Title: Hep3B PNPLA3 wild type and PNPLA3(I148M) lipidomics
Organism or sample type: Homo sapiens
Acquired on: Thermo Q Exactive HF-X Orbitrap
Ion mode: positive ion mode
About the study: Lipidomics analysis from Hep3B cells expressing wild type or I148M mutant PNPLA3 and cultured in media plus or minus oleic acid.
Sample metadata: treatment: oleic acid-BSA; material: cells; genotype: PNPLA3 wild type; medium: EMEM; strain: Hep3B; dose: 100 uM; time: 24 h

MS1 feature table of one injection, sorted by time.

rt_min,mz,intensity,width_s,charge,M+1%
19.18,873.693,6.2e6,7,1,59
19.18,889.667,2.3e6,7,1,55
19.18,518.493,1.4e6,5,-,-
19.18,285.242,6.4e5,12,-,-
19.19,1427.994,5.4e6,10,1,85
19.19,847.678,2.4e6,5,1,47
19.19,950.780,2.2e6,6,1,72
19.19,1669.426,9.6e5,7,1,106
19.19,863.650,6.9e5,5,-,-
19.19,1001.905,6.7e5,25,-,-
19.19,936.802,5.8e5,4,-,-
19.21,899.709,6.8e6,6,1,61
19.21,915.683,3.1e6,6,1,62
19.21,1449.972,2.2e6,10,1,102
19.21,1598.351,1.1e6,12,1,122
19.21,438.379,9.8e5,225,-,-
19.21,688.520,8.4e5,24,-,-
19.21,1696.445,8.4e5,8,1,74
19.21,623.503,6.5e5,6,-,-
19.21,391.284,5.8e5,89,-,-
19.22,290.269,7.3e5,207,-,-
19.24,575.503,7.0e6,17,1,50
19.24,839.652,5.1e6,11,1,59
19.24,874.749,5.0e6,11,-,-
19.24,1454.010,4.2e6,10,1,88
19.24,523.472,2.0e6,4,1,23
19.24,683.657,1.8e6,126,-,-
19.24,1593.399,1.4e6,12,1,139
19.24,932.770,1.4e6,12,1,76
19.24,1619.410,1.2e6,10,1,146
19.24,504.041,9.2e5,74,-,-
19.24,571.461,8.4e5,11,-,-
19.24,411.362,8.4e5,4,-,-
19.24,1624.367,7.4e5,9,1,141
19.25,519.441,3.6e6,11,1,36
19.25,573.487,2.0e6,13,1,41
19.25,1476.996,1.9e6,10,1,52
19.25,339.289,9.9e5,5,-,-
19.25,876.757,9.6e5,16,-,-
19.25,1651.383,7.3e5,10,-,-
19.25,930.849,6.2e5,11,-,-
19.25,718.616,5.7e5,16,-,-
19.27,936.743,3.9e6,6,1,76
19.27,577.519,3.1e6,6,1,43
19.27,724.681,3.0e6,4,-,-
19.27,713.550,2.6e6,4,1,33
19.27,725.686,2.4e6,7,1,41
19.27,781.613,2.1e6,4,1,53
19.27,1681.405,1.9e6,5,1,102
19.27,754.691,1.8e6,5,-,-
19.27,603.441,1.7e6,5,-,-
19.27,535.378,1.7e6,4,1,38
19.27,1655.393,1.5e6,4,1,108
19.27,509.363,1.4e6,4,-,-
19.27,399.252,1.2e6,6,1,40
19.27,659.507,1.1e6,8,-,-
19.27,604.443,1.1e6,6,-,-
19.27,577.425,1.0e6,4,-,-
19.27,331.190,8.5e5,4,-,-
19.27,425.398,6.4e5,4,-,-
19.27,237.112,6.2e5,4,-,-
19.27,689.641,5.9e5,8,-,-
19.28,901.647,3.3e6,5,1,61
19.28,671.503,2.0e6,5,-,-
19.28,645.489,1.6e6,4,-,-
19.28,467.316,1.5e6,5,-,-
19.28,1744.405,1.4e6,4,-,-
19.28,441.299,1.2e6,4,-,-
19.28,591.440,1.2e6,4,-,-
19.28,727.566,1.1e6,4,-,-
19.28,1708.425,1.1e6,4,1,62
19.28,739.569,9.5e5,10,1,71
19.28,523.378,8.3e5,5,-,-
19.28,846.695,5.8e5,8,-,-
19.29,1475.988,1.9e6,10,-,-
19.29,975.741,1.8e6,6,1,78
19.29,1250.137,1.4e6,5,1,95
19.29,551.502,8.7e5,7,-,-
19.31,857.742,2.8e6,12,-,-
19.31,601.519,2.6e6,14,1,46
19.31,945.824,1.7e6,6,-,-
19.31,1268.165,1.2e6,4,-,-
19.31,1023.816,1.1e6,6,1,60
19.31,949.726,1.1e6,4,1,69
19.31,958.785,7.3e5,18,-,-
19.31,991.715,7.0e5,4,-,-
19.31,211.133,5.7e5,119,-,-
19.32,759.673,1.5e6,133,1,62
19.32,1001.756,9.6e5,4,1,71
19.32,860.730,9.2e5,4,-,-
19.32,939.742,6.4e5,4,-,-
19.34,1433.022,2.2e6,11,1,84
19.34,886.746,1.7e6,7,1,65
19.34,827.711,6.8e5,16,-,-
19.34,536.437,6.6e5,4,-,-
19.35,865.667,3.3e6,11,1,61
19.35,545.456,1.6e6,8,-,-
19.35,599.503,1.4e6,7,1,41
19.35,866.779,1.4e6,7,1,74
19.35,628.499,1.2e6,41,-,-
